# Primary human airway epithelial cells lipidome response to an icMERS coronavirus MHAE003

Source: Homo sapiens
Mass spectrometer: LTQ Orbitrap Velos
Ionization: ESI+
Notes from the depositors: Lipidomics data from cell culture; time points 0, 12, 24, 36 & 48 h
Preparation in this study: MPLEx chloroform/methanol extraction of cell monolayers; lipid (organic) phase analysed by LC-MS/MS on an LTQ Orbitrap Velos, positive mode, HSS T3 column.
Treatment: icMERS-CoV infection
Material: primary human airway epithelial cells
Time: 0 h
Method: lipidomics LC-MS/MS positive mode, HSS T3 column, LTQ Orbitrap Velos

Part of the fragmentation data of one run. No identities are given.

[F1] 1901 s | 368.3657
341.2842	100
327.3365	24
342.0952	22
312.3505	18
280.2461	11
296.3082	10
248.2904	6
252.2419	6

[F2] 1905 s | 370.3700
352.3573	100
312.3258	57
311.2941	12
342.3629	12
195.0358	11
294.3150	7
280.2990	6
324.3247	4
102.0910	4
295.3218	3
128.0703	3
112.1119	3
340.3559	3
98.0964	3
328.0793	2
286.3050	2
310.3457	2
97.1014	2
310.3108	2
338.3098	2
100.0747	2
116.9680	2

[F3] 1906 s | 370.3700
353.4183	100
329.1320	34
294.9101	20
195.2137	16
313.2359	10
341.7058	8
354.3383	8
286.3592	7
297.3531	6
287.2001	4
240.2318	4
330.0983	4
327.2531	3
307.6843	3
292.3522	3
216.0883	3
281.2942	3
158.9196	3
161.2025	2
116.0342	2
253.0963	2
319.6987	2

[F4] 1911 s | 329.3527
312.3807	100
311.2961	56
253.1447	25
203.2098	21
251.0327	15
189.2413	15
283.7914	12
175.2034	10
269.3037	9
135.1015	6
301.3292	6
293.2937	5
177.2271	5
197.1493	4
287.3011	4
255.2936	4
161.1168	4
243.1508	3
209.2199	3
241.2501	3
115.1380	3
272.3147	3

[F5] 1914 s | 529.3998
473.4684	100
512.4949	96
510.9528	53
471.8547	47
469.4976	47
493.4586	39
277.2707	24
482.3008	23
466.5374	22
484.5316	22
470.9571	21
497.5361	21
403.4102	20
445.2316	20
480.0950	19
441.3797	18
521.6899	17
327.3899	16
455.2838	16
487.5536	16
354.4262	16
450.3677	15

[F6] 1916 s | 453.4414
435.4164	100
436.4096	45
395.4869	20
438.6606	15
397.4495	14
408.5008	12
327.3645	10
425.5086	6
411.4404	6
379.4151	6
396.4575	4
369.3457	4
394.3386	4
295.3536	4
390.3698	3
267.0927	3
239.2570	3
351.3768	3
255.1955	3
398.8980	3
309.2857	3
257.1999	3

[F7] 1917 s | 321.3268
303.3429	100
219.2238	8
221.1023	8
163.2140	8
191.2297	7
139.1491	7
261.1740	5
293.3232	5
125.0859	5
304.2338	5
302.6761	5
209.1236	4
251.2886	4
167.1039	4
278.3409	3
155.1754	3
121.1637	3
285.2991	3
84.0701	3
211.1607	2

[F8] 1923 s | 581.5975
299.0534	100
563.7443	23
564.7087	16
285.2206	14
523.3055	9
521.6841	8
518.6140	8
525.4043	7
562.8954	7
458.6562	6
163.0034	4
537.5241	4
507.5104	4
545.6136	3
536.5867	3
520.6156	3
497.4353	3
460.4644	3
469.3839	3
437.4706	3
493.4211	3
300.1357	2

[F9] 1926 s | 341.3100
137.1692	100
286.1027	81
151.1941	57
281.3291	26
299.3619	25
153.0949	23
324.2079	20
312.3559	18
139.0647	16
268.2130	16
135.1357	10
305.2880	9
113.1554	8
137.8786	7
287.3223	6

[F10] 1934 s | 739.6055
721.6779	100
665.6680	82
399.4794	46
641.8959	41
680.7170	41
722.5759	28
679.7217	21
709.6086	21
730.6122	18
495.4645	18
381.3130	17
703.7880	17
457.4367	17
692.9072	16
707.7780	15
681.8802	14
715.0148	13
337.3851	12
609.0969	12
655.3417	12
695.9027	11
598.6971	11

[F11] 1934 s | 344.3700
243.3015	100
327.3213	72
326.3894	57
288.3158	14
286.3569	8
282.3189	7
309.3625	7
301.2731	7
328.0399	6
217.2504	6
187.0667	6
259.2719	5
149.1394	5
81.0171	5
141.0264	5
205.2440	5
213.1261	3
203.1468	3
109.1423	3
95.0536	3
226.2429	3
204.2504	3

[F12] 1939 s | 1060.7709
227.2503	100
1044.0000	18
359.3439	16
271.2852	9
228.2190	5
1043.1416	5
403.4523	4
315.3494	3
817.7328	2
975.9386	2
1044.6162	2
491.6002	1
988.0048	1
489.6644	1
1018.3040	1
975.1718	1
1016.1047	1
535.4807	1

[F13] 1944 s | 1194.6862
1177.0391	100
1136.9133	43
727.3862	42
912.6678	38
1109.5784	38
910.5388	38
1108.0980	36
1158.9998	35
1171.9386	34
1152.6924	31
961.2799	27
802.0428	23
875.3889	21
1160.3083	21
1178.1342	19
1001.0432	18
1156.5620	17
860.7158	16
931.3416	15
1144.4578	14
570.7393	13
728.8567	13

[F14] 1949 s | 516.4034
471.5456	100
498.6879	41
499.5446	28
460.5278	24
453.5535	15
345.3770	14
507.6703	13
497.7061	12
457.5312	9
481.5674	8
480.5866	7
470.7967	6
486.4539	6
385.8642	4
472.5024	4
458.6836	4
435.5210	4
500.2361	4
417.9362	3
430.9352	3
442.4739	3
330.6769	3

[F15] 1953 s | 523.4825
506.5644	100
505.5717	57
463.5681	9
465.5466	9
507.2856	9
487.5084	6
476.7088	5
449.5168	4
491.6965	4
478.5155	3
479.5775	3
467.6554	3
493.5742	2
201.2313	2
475.9507	2
383.8140	2
405.3908	2
165.1923	2
461.5283	2
488.1704	2
439.2029	1
423.4671	1

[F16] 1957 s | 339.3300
123.1162	100
279.3460	85
109.0963	72
95.1335	67
111.1004	65
97.0965	57
177.0096	40
121.1613	35
251.2786	29
297.3492	25
153.1760	24
207.1891	22
304.3586	19

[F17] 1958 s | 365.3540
123.1379	100
165.2036	87
239.2314	80
348.3588	72
179.2175	70
155.1986	57
137.1557	50
291.3275	45
267.2866	42
309.3190	40
183.2167	31
283.2693	29

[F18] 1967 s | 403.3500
384.4383	100
385.4380	84
366.4350	63
367.4305	30
272.2968	6
149.1242	5
276.3082	4
193.1612	4
175.1963	4
347.3604	4
176.1182	4
201.2421	4
248.3040	3
240.2386	3
249.2393	3
273.2879	3
218.2773	3
271.3164	3
207.2388	3
216.2689	3
329.3992	3
204.2113	3

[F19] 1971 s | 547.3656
123.1167	100
109.1011	92
233.1508	90
140.1425	88
221.1503	79
95.0858	77
121.1004	71
234.1545	57
164.9206	52
487.4156	50
322.2924	45
135.1162	45
231.2794	44
195.0337	43
137.1317	43
428.9880	40
484.0016	38
420.8856	36
106.0529	36
312.1624	35
108.8824	35
123.9240	32

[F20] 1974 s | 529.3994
511.6144	100
473.5027	91
510.9106	50
471.4214	43
223.0188	35
512.4980	33
472.6823	29
469.5399	27
470.5217	26
466.5094	25
475.7171	22
355.2722	18
520.6384	17
483.4505	14
335.4015	14
305.1265	12
409.9321	12
454.8668	11
444.2992	11
126.9960	11
181.0484	10
164.9208	10

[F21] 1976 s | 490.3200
378.1904	100
434.2531	54
377.1876	35
322.1277	10
433.2493	10
490.3132	8
321.1256	5
252.1674	3
234.1569	2
253.1711	2
233.1537	2
235.1598	1
251.1646	1

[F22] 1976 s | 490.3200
434.3964	100
473.4955	24
433.4561	22
378.3438	7
472.5643	4
377.3385	3
435.1522	3
432.6870	1

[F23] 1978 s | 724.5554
227.2471	100
199.2240	80
210.2168	17
625.7225	13
707.7023	11
626.7104	8
706.6772	7
681.6882	4
359.3454	4
599.7064	4
271.3379	3
666.4791	3
600.7437	2
705.9130	2
603.6674	2
665.5585	2
331.3842	2
630.6724	2
664.3954	2
661.7872	2
243.1987	2
323.2812	2

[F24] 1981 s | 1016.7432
227.2231	100
999.9280	15
359.4227	10
271.2356	5
228.0887	4
998.6794	2
773.7426	2
315.3617	1
579.5529	1
402.7619	1
956.8628	1

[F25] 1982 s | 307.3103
251.1541	100
138.1786	76
139.1463	59
121.1224	48
207.2015	37
109.0739	35
167.1599	34
291.1602	32
247.2965	31
177.1197	27
288.7422	24
236.2071	22
251.8991	22
238.0735	19
163.9620	13
189.2410	11
166.0667	11

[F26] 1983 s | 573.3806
555.6940	100
554.6162	33
537.7750	17
556.5654	16
528.6429	15
474.8056	11
514.6891	11
509.6606	10
531.4447	8
491.5292	8
527.7442	8
461.5062	8
540.8618	8
457.5542	7
541.6763	7
512.5741	7
517.6637	7
513.6055	7
383.4192	7
564.8337	7
529.5685	6
485.5380	6

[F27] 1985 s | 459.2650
403.3450	100
441.4788	3
404.3533	3
175.1443	2
401.4358	2
400.4529	1
347.3254	1
442.3627	1

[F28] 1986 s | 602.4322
515.4931	100
584.6494	47
585.6328	26
583.7375	12
539.5465	11
544.6539	10
557.6392	9
503.4850	9
546.5830	9
543.5360	6
497.5687	6
542.4524	6
528.5360	5
504.6169	5
567.6482	4
314.3011	4
414.4137	4
556.9578	4
481.2859	4
476.5655	4
317.9621	3
555.9274	3

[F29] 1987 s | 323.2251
305.3155	100
306.3125	19
221.0615	10
137.1282	8
267.1979	8
281.3331	8
225.2506	6
253.2912	6
291.3555	6
279.3144	4
153.1894	4
215.2740	4
266.2949	3
163.0238	3
251.2915	3
112.0066	3
238.2856	3
261.2772	3
273.3289	3
295.3640	2
282.1424	2
207.2352	2

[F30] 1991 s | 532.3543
476.4943	100
514.5973	75
515.5414	64
497.5511	31
513.8695	26
474.5553	26
469.5183	24
473.3879	16
487.5662	15
496.5476	14
406.5002	11
523.2815	11
361.4192	10
382.7184	8
488.5844	7
524.5392	7
391.1092	6
389.7450	6
500.5851	6
283.6903	6
461.4774	6
420.4681	5

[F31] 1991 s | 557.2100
540.4042	100
539.7771	57
538.6534	17
340.1931	12
183.1948	11
511.4510	5
499.5752	5
497.5113	4
548.7625	4
371.4424	2
498.5108	2
512.5198	2
501.5103	2
525.6171	2
521.4313	2
522.6132	2
520.7015	2
541.3477	2
494.7187	1
475.5678	1
482.5179	1
399.4332	1

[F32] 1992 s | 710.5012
196.1845	100
195.1168	21
692.6908	11
569.6328	8
691.7593	6
651.7478	5
652.7544	5
612.6758	4
693.5630	3
665.7496	3
650.4977	3
674.7792	3
701.8373	3
197.0167	3
675.5844	3
653.7185	2
425.7066	2
153.1756	2
677.8579	2
590.7693	2
678.8816	1
524.6963	1

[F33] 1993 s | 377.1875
321.2808	100
322.1380	5
265.2109	4
317.2674	2
209.1937	2
177.2195	2
346.7256	2
360.4415	2
195.2288	2
191.0793	1

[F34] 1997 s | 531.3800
475.2910	100
419.1895	37
419.2329	35
474.2823	32
418.2206	30
299.3102	14
475.2274	10
301.9110	9
269.1189	8
108.8946	7
464.3462	7
299.2768	7
483.4394	7
436.9058	6
148.9657	6
116.9099	6

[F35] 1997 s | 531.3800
475.4400	100
513.5179	18
474.4577	15
473.5081	6
471.4882	6
419.3709	6
514.5482	4
495.6560	3
485.7170	3
476.2301	2
455.6852	2
418.4946	2
523.1672	2
467.4590	2
512.4233	2
499.5610	1
515.4998	1
249.3087	1
364.4007	1
267.2718	1
363.4375	1
269.0253	1

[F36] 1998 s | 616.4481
517.5699	100
598.6521	70
599.7061	67
515.6711	58
529.5782	27
571.5386	25
518.6680	24
597.6976	24
516.5513	23
514.9853	16
558.6103	13
581.6417	13
553.7191	12
504.7126	11
580.7671	10
476.6689	10
573.4495	10
528.7523	8
522.5740	8
332.3562	8
608.0543	7
556.6011	7

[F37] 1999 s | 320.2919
149.0342	100
175.2253	51
303.2310	44
150.0746	42
138.0656	41
184.9215	41
183.9123	40
110.0847	36
265.2480	31
170.0150	28
120.0183	27

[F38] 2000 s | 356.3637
301.3737	100
340.4149	47
231.2558	35
299.3617	12
175.1833	9
326.4009	9
137.0399	7
261.3032	7
199.0651	7
231.9244	7
135.1277	6
269.3075	6
341.1328	5
284.8746	4
271.2459	4

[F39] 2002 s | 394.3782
376.4387	100
377.3882	52
349.3636	16
334.4086	10
359.4106	8
350.4023	7
348.4290	5
353.3078	5
293.2324	4
337.2856	4
235.2940	4
318.6745	3
331.1952	3
193.1565	3
239.2105	3
226.2468	3
165.2122	3
333.3939	3
135.0825	3
151.1612	3
179.2331	3
320.3775	2

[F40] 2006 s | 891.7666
804.8829	100
607.7280	74
873.7281	41
806.0604	35
874.7959	34
806.8462	25
860.7682	11
606.7804	9
706.9432	8
803.9133	8
856.6978	7
833.8970	7
831.9171	7
854.8031	7
608.5538	7
859.9357	6
857.9905	6
793.8396	6
627.7710	5
566.4691	5
770.6962	4
877.1616	4

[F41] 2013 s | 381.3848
363.4067	100
345.4259	16
364.3497	15
335.3803	11
323.3802	8
321.3673	8
123.1152	6
349.4140	6
293.3017	5
325.3889	5
113.0956	4
125.1103	4
195.2081	4
265.3335	3
137.1704	3
209.2558	3
261.3200	3
251.2302	3
109.1172	2
269.2932	2
139.1472	2
235.1883	2

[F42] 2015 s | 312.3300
270.3058	100
227.2426	65
255.2746	39
279.3463	37
167.2116	27
150.1625	27
241.1811	19
104.0331	18

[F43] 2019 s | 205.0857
188.2350	100
164.0360	98
145.0482	50
149.8357	41
147.0631	39
159.8499	33
171.2192	20
203.0111	15
83.1071	10
162.1438	9
153.9679	8
140.0117	7
141.1149	7
85.9728	3

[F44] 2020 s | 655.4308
637.6140	100
638.6304	87
595.4449	54
599.6003	34
570.5221	31
597.6827	30
535.5778	14
581.6631	12
610.6926	12
610.0408	11
611.5297	11
593.0090	11
619.5579	10
507.7760	10
454.0212	10
623.4576	10
553.3820	9
573.6301	9
555.5432	9
450.4974	9
574.6610	8
592.1648	8

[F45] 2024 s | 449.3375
431.5211	100
389.4699	12
413.4173	11
391.4652	10
123.0652	8
432.4922	5
393.3566	5
151.1955	5
405.4226	4
247.3123	4
337.2998	3
347.4319	3
414.3334	3
404.4175	3
263.3108	3
376.3032	3
323.3177	3
265.2812	2
108.9630	2
379.4555	2
305.3196	2
139.1219	2

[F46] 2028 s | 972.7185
227.2550	100
955.9055	11
359.3358	8
271.2865	7
228.2412	5
954.8530	4
729.6539	3
229.1937	2
315.3846	1
773.7935	1
403.2724	1

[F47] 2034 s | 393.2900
281.2466	100
375.4648	88
335.4049	73
280.2446	73
149.0598	70
150.0565	60
151.0551	41
376.3627	36
279.2288	17
263.2298	15
168.0579	14
262.3094	13
167.0459	13
169.0729	8
336.2150	5
309.3766	5
179.1861	4
253.3131	4
183.1778	4
281.8802	4
136.1675	3
211.2267	3

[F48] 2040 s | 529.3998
511.6534	100
473.5512	88
510.9107	20
485.5243	17
466.2879	16
444.3727	15
471.4870	14
469.5036	12
497.5100	9
493.4911	9
521.0056	8
472.3737	8
494.5785	7
441.5092	7
371.3702	7
410.3677	6
470.3937	6
521.6375	6
457.8430	5
366.3924	5
399.4026	5
442.5176	5

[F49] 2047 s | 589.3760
571.6410	100
529.6629	39
572.5863	28
530.7180	27
526.7341	24
531.7889	19
554.5357	16
515.9686	16
499.6566	13
544.7505	13
476.6634	12
504.0285	12
553.5448	11
557.7402	8
567.1118	7
475.7570	7
570.7085	7
487.5063	7
473.6520	7
533.6974	6
513.5093	6
472.7024	6

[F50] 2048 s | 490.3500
473.4868	100
472.6575	21
273.2094	20
455.3712	14
391.4025	7
329.2776	7
471.7101	4
151.1612	4
434.4957	3
445.5124	3
305.2934	2
430.2623	2
431.4911	2
474.4725	2
390.7801	2
347.3864	1
378.3476	1

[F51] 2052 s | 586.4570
568.5690	100
569.6116	59
530.5403	47
501.3235	40
526.7151	32
529.5377	20
523.6214	18
550.5767	16
527.7692	15
541.5991	13
346.4113	12
505.5504	11
543.4441	11
525.9883	11
233.2517	10
528.7713	10
470.5583	10
554.6532	10
542.4646	10
551.4704	10
474.4771	10
509.3761	10

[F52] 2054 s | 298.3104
298.3108	100
297.3351	13
298.3470	12
298.2428	1
298.2090	1
298.1786	1

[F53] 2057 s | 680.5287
199.2211	100
663.6639	24
662.5795	11
200.0220	5
595.4539	5
624.5028	4
621.5745	4
620.5262	3
645.7896	3
596.3463	2
622.8718	2
644.6337	2
599.7360	2
635.8536	2
331.4007	2
648.8118	2
383.3726	2
619.1829	1
544.8321	1
636.8704	1
637.6128	1
634.9842	1

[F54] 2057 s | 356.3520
338.3419	100
356.3547	53
328.3574	38
295.2996	14
271.3185	13
326.3416	12
103.0754	6
282.2787	6
286.0085	5
95.0855	5
97.1013	5
310.3464	5
100.0756	4
296.3299	4
123.1165	3
109.1008	3
270.3147	3
310.3132	2
308.3303	2
170.1533	2
111.1171	2
282.3164	2

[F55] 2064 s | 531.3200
292.2020	100
419.1980	31
512.4202	29
293.2050	16
363.1641	15
456.3583	12
513.4248	11
209.1282	9
475.2608	7
447.3564	7
446.3750	5
457.3614	4
307.1087	4
213.0314	3
448.3619	2
307.0741	2
218.1281	2

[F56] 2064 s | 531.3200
475.4173	100
513.6239	10
419.3463	10
476.1153	6
474.8164	4
514.5345	2
447.5043	2

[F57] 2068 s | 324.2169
279.1739	100
137.1771	16
225.2115	15
211.2363	15
267.2955	14
240.2925	12
281.8484	12
287.3592	11
279.9632	11
293.7617	9
315.7897	8
280.9667	7
167.1926	7
194.2354	6
153.1187	6
193.2390	6

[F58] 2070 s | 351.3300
249.3008	100
334.1293	83
179.2325	78
137.1745	77
123.1241	61
183.2322	42
141.1238	38
155.1513	37
139.1695	32
81.1088	18

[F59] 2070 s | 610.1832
355.0697	100
285.0095	30
221.0841	26
299.0616	22
149.0447	16
239.0947	15
281.0509	12
415.0360	9
400.9842	9
418.9948	9
167.0553	7
344.9764	5
225.0426	2
489.0547	2
373.0813	2
266.9987	1
268.9794	1
359.0283	1

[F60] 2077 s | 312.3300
295.2876	100
254.3219	79
242.2655	48
253.3170	47
183.1379	40
227.2566	33
234.2826	31
199.1637	28
201.1740	24
226.2887	24
235.2238	23
88.1167	22
135.1325	22
140.0877	18
152.1301	15

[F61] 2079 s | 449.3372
431.4711	100
389.4802	16
393.4512	8
375.4288	6
432.5164	6
433.3156	6
123.1362	4
165.2034	4
373.4308	3
407.4821	3
392.3870	3
333.1693	3
305.3673	2
390.3384	2
337.4142	2
307.3371	2
404.4222	2
408.4649	2
319.2787	2
279.2851	2
365.3430	2
323.3737	1

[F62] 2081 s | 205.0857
149.1237	100
163.0164	98
188.2396	63
134.8424	37
187.1957	32
177.1994	30
163.9967	24
145.1484	22
146.1579	14
125.1669	9
147.0342	8
153.0336	6
109.1111	5
160.8622	4
159.2089	4
166.7959	3

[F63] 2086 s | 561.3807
543.8458	100
501.5126	31
516.6523	26
503.6868	23
542.6968	22
505.5604	15
514.9724	13
525.6766	12
502.4933	12
517.6993	11
544.7987	11
445.3285	10
498.9536	9
515.9431	8
529.5043	8
475.7087	7
361.4108	6
504.8669	6
497.8395	5
321.3009	5
553.1442	4
443.4640	4
